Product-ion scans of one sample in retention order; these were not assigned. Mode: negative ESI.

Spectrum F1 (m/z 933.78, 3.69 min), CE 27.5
591.41(11);646.06(8);674.69(8);681.58(40);682.53(9);701.04(14);709.82(100);710.59(84);758.72(13);767.76(7);833.62(11);834.53(5);902.68(4);924.62(15)

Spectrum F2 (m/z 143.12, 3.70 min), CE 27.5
99.01(1);125.13(2);143.01(100)

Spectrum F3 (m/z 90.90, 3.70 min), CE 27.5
59.02(6);70.91(6);88.95(4);90.89(100)

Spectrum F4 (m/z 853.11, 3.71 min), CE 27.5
708.54(7);764.15(7);764.83(5);766.35(8);775.46(16);793.06(16);797.65(12);807.65(7);811.27(5);815.06(25);819.40(100);820.17(35);837.51(7);839.77(7)

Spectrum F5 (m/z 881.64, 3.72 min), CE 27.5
708.27(11);757.92(6);775.70(11);788.48(6);792.63(36);793.46(18);821.89(80);822.86(8);826.34(43);843.21(7);843.95(7);848.04(100);848.69(34);867.70(7)

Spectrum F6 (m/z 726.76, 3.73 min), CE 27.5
673.99(6);695.71(15);696.46(12);700.17(21);701.02(4);702.55(5);706.77(16);707.48(20);711.22(100);711.95(14);713.18(11);714.60(3);715.68(9);717.43(3)

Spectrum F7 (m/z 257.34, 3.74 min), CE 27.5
195.15(48);196.11(7);239.17(100);240.14(13)

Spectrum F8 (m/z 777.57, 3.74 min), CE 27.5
688.38(4);708.78(5);716.93(16);717.73(6);725.88(12);726.54(9);757.42(12);758.05(11);759.28(5);761.79(75);762.52(100);763.98(5);764.81(6);766.63(7)

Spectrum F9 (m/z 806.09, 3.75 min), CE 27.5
786.39(9);790.69(100);795.03(5)

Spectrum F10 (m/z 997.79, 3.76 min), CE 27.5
709.85(7);710.47(6);719.41(13);738.72(8);745.61(42);746.55(11);764.91(10);765.63(9);773.09(8);774.19(100);774.97(17);831.51(8);832.24(10);988.64(11)

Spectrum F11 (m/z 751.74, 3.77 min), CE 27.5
516.73(11);673.98(10);696.11(28);697.03(10);702.52(10);706.67(15);707.30(49);708.43(7);713.48(15);718.00(100);731.35(8);736.01(88);736.95(7);740.45(17)

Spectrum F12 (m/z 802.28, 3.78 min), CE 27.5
708.59(8);753.34(5);757.86(42);764.29(16);766.60(4);768.80(100);775.62(20);776.50(5);780.01(8);786.39(9);787.07(21);791.31(8)

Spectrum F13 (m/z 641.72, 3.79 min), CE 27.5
506.82(28);510.62(9);516.89(92);517.92(13);531.61(14);546.30(10);602.39(10);606.01(70);611.44(10);614.39(21);615.12(26);625.58(10);629.28(100);632.79(15)

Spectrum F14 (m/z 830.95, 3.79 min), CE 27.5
516.77(4);775.46(10);781.81(3);785.73(10);786.36(83);792.80(5);797.30(100);811.09(3);815.07(58);815.78(32);819.80(13)

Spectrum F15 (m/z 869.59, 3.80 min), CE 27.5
522.48(3);618.35(4);659.45(4);694.46(4);738.41(100);739.42(40)

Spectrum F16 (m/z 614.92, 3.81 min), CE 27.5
423.51(6);487.40(4);570.52(6);577.03(6);581.68(100);599.39(47);600.13(5);601.28(5);603.81(10)

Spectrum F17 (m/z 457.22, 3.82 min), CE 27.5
311.16(8);313.14(17);314.23(3);343.14(21);345.11(100);346.21(21);375.17(58);376.09(12);377.14(92);378.23(23)

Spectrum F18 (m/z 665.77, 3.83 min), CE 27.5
628.33(3);632.51(100);633.40(4);652.03(9);654.16(4)

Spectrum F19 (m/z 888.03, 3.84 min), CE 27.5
487.43(23);800.38(13);825.67(37);826.62(17);833.51(13);837.36(27);843.29(100);844.07(70);865.63(21);869.70(42);870.47(20);872.19(15);875.66(61);876.33(12)

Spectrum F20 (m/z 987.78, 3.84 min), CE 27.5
728.58(21);756.60(12);757.55(16);764.22(73);765.14(14);791.71(17);792.72(100);793.70(16);850.28(12);876.15(11);887.79(24);888.74(8);909.77(7);965.83(9)

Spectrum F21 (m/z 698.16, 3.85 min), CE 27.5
421.84(5);423.06(6);425.60(4);431.85(6);441.72(12);518.72(4);662.99(61);664.00(11);675.45(8);678.19(3);682.73(100);683.76(4);687.12(7)

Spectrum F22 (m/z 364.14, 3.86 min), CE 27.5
127.03(88);235.00(85);256.01(20);273.20(10);288.13(28);289.12(16);300.19(16);305.12(18);314.21(14);320.18(21);332.09(100);333.15(12);349.12(38);350.25(9)

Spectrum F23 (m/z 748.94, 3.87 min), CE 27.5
421.80(7);431.76(3);441.71(9);647.98(11);654.12(12);662.88(100);663.52(50);664.36(7);692.02(4);703.08(4);715.14(17);726.27(4);737.07(5)

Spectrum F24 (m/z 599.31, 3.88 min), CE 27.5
409.47(8);415.94(14);421.88(93);425.57(10);426.28(9);431.64(73);432.44(8);435.68(17);441.75(100);442.70(14);550.26(33);551.30(5);555.43(9);580.47(11)

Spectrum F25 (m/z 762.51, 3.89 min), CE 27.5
731.65(7);732.40(4);736.54(11);739.60(23);742.46(13);743.68(42);744.41(27);746.98(100);747.82(9);750.44(20);751.35(24)

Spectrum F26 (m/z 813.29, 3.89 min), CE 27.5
738.22(9);746.05(21);750.38(17);750.99(11);753.52(27);758.23(20);785.86(8);789.28(7);793.15(14);793.84(25);794.54(8);796.95(66);798.15(36);801.25(100)

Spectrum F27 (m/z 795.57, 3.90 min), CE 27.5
741.14(20);741.92(13);755.70(100);756.58(54);759.44(16);765.45(38);771.38(25);773.97(14);775.18(16);775.99(21);780.10(48);781.45(30);783.78(16);785.80(28)

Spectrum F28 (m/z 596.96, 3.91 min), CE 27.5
423.49(9);556.13(4);563.19(4);563.86(4);573.75(8);577.94(15);578.70(17);580.29(5);581.42(16);584.86(27);586.00(100)

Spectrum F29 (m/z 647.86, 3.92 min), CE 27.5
592.20(3);599.19(4);602.56(10);603.65(5);606.74(10);609.92(5);614.30(25);615.05(7);628.26(24);631.23(22);632.56(6);635.65(100)

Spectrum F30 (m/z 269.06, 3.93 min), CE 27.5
225.12(100)

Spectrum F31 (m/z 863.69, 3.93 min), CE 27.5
799.47(12);803.49(20);809.45(16);813.42(12);819.56(21);837.79(63);841.35(16);841.97(41);843.08(12);843.80(35);844.63(14);847.62(100);848.26(81);853.70(76)

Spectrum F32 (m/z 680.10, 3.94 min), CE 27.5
661.85(14);669.27(100)

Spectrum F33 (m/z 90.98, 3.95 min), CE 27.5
59.01(6);71.03(6);88.84(4);91.07(100)

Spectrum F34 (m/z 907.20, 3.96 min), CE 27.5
349.22(10);876.09(16);882.45(32);883.28(11);885.32(14);886.47(29);887.44(31);888.26(10);891.18(100);892.00(25);892.66(43);894.91(12);896.98(55);897.70(28)

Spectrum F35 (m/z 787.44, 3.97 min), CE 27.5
735.30(9);742.43(10);743.44(8);756.79(6);759.98(6);761.14(8);764.20(39);764.98(17);767.29(15);768.74(49);769.69(7);771.77(100);775.31(21);776.25(20)

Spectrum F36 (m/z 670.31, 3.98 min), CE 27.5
625.12(16);628.59(18);630.99(14);633.73(14);634.36(15);637.38(41);639.78(27);643.50(100);651.08(11);654.69(68);657.07(77);658.13(36);659.08(13);660.40(12)

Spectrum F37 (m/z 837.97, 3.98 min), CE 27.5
767.69(10);770.68(36);775.29(26);778.05(39);782.63(21);797.14(17);799.38(10);804.36(19);818.62(58);821.29(31);822.07(58);822.90(46);824.08(14);825.94(100)

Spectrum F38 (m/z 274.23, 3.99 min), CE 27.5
200.06(5);230.15(100);231.24(18)

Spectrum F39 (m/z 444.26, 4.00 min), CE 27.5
127.91(14);146.01(20);180.96(13);225.02(23);314.17(43);315.27(51);316.19(9);382.10(11);385.33(7);400.22(100);401.32(33);425.04(9);426.29(84);427.33(18)

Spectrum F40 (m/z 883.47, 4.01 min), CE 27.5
632.59(4);673.44(4);708.53(3);752.49(100);753.48(38)

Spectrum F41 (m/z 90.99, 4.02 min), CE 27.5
58.98(4);70.97(8);88.95(3);91.01(100)

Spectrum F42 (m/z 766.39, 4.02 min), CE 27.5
687.36(16);697.32(14);707.29(11);725.85(67);729.57(13);735.78(74);741.60(47);742.36(40);745.29(15);746.12(55);750.13(20);751.51(100);752.26(35);756.33(69)

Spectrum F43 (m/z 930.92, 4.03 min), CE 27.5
487.42(27);843.63(9);876.11(14);879.94(22);880.79(11);886.15(100);886.83(25);889.66(47);890.48(21);908.78(10);912.20(47);913.06(24);914.12(20);918.36(50)

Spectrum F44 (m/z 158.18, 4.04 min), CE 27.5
157.27(7);158.13(100)

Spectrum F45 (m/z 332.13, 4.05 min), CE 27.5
167.08(5);211.04(15);245.09(100);246.07(4)

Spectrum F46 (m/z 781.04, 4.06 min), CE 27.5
349.22(8);421.55(12);654.80(20);662.83(100);663.44(99);664.20(10);750.36(16);751.04(7);756.93(18);764.38(16);765.34(13);766.09(21);766.96(9);768.78(12)

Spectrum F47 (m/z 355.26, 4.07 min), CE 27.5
193.05(4);237.05(28);267.26(3);311.09(100)

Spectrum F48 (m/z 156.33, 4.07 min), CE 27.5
95.08(1);101.03(1);110.10(1);110.99(1);111.96(1);127.09(1);137.13(1);138.18(1);139.03(1);140.97(1);156.26(100)

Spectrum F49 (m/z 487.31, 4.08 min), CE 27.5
167.04(45);189.11(16);324.09(100);401.25(13);406.12(13);442.12(26);443.21(51);444.42(28);455.03(21);455.91(33);468.18(42);469.38(86);470.44(49);472.22(27)

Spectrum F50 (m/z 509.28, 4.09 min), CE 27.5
389.30(32);390.42(9);473.23(13);474.26(3);491.18(100);492.30(30)

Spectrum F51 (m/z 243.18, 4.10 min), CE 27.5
78.93(100);198.15(6);199.07(3);212.92(5);224.97(10)

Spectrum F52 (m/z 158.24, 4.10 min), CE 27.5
113.06(1);139.01(1);158.16(100)

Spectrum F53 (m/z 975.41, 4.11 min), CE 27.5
487.25(100);567.20(33)

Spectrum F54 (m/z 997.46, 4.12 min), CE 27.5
509.25(29);589.16(100);590.19(5)

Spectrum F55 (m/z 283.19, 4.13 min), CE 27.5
221.12(100);222.17(12);265.10(65);266.22(9)

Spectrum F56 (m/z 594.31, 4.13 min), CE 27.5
496.35(57);497.37(16);514.39(41);515.41(12);576.26(100);577.31(28)

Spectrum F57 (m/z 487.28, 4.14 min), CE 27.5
323.43(30);324.27(53);357.30(23);368.54(16);414.39(28);424.26(23);425.76(17);441.61(26);442.35(37);443.39(34);444.25(22);468.23(100);469.23(47);470.50(29)

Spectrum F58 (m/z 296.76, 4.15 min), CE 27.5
182.89(6);199.46(12);200.07(100);201.04(9);207.19(4);252.11(11);253.13(8);265.24(7);268.08(5);272.70(4);278.25(7);278.99(6);281.00(32);281.96(6)

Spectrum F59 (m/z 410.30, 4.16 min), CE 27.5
127.97(17);281.16(83);282.25(18);305.30(6);366.21(14);367.27(4);392.12(100);393.25(18)

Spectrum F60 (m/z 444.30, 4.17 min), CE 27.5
128.07(30);146.08(32);271.24(15);272.29(4);314.24(17);315.19(53);316.23(9);354.28(8);382.27(5);400.23(53);401.26(13);426.12(100);427.20(16)

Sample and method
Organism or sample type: Rattus norvegicus
MS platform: Thermo Q Exactive Orbitrap
Study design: Study of cerebral metabolite pools in rat brain after acute cocaine injection and after withdrawal following repeated cocaine, compared with controls.
Run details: method: negative mode, reversed phase C18-PFP; material: brain tissue; chromatography: Reversed phase; ACE Excel 2 C18-PFP (100 x 2.1mm, 2um)
Study: Cocaine administration and withdrawal
